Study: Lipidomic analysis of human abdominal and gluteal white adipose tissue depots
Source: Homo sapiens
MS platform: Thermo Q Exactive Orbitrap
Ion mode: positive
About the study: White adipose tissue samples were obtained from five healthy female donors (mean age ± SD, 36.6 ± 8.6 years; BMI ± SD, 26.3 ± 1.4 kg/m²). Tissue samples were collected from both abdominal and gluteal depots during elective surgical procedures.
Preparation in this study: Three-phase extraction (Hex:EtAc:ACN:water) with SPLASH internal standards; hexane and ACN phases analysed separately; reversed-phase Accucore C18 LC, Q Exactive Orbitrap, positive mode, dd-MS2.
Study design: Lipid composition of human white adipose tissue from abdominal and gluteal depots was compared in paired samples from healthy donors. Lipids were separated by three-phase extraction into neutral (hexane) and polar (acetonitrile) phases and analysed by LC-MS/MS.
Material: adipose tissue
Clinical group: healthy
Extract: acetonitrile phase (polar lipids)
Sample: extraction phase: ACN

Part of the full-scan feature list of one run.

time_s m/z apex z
69 773.546 1.9e5 -
72 362.288 4.9e5 -
72 375.767 3.8e5 2
72 729.520 3.7e5 -
72 386.277 2.8e5 -
72 257.520 2.5e5 -
72 370.296 2.3e5 -
74 334.296 5.3e5 -
74 384.311 3.2e5 -
74 816.568 2.5e5 -
74 426.780 1.9e5 -
77 641.467 4.7e5 -
77 307.249 4.5e5 -
77 884.577 1.3e5 -
80 286.311 4.7e5 -
80 423.280 2.3e5 -
80 341.269 1.8e5 -
80 997.605 1.5e5 -
80 370.332 1.2e5 -
80 447.789 1.0e5 -
80 570.826 9.3e4 -
80 280.891 8.6e4 -
80 344.244 8.0e4 -
80 493.352 6.7e4 -
82 372.137 4.8e5 -
82 283.227 3.5e5 -
82 328.285 3.4e5 -
82 330.301 2.4e5 -
82 253.180 2.3e5 -
82 385.317 1.6e5 -
82 305.210 1.4e5 -
82 323.221 1.1e5 -
82 343.132 1.0e5 -
82 346.296 5.3e4 -
85 376.306 2.7e5 1
85 360.311 2.2e5 -
85 332.280 1.9e5 -
85 382.317 1.7e5 -
85 358.296 1.6e5 -
85 306.243 1.5e5 -
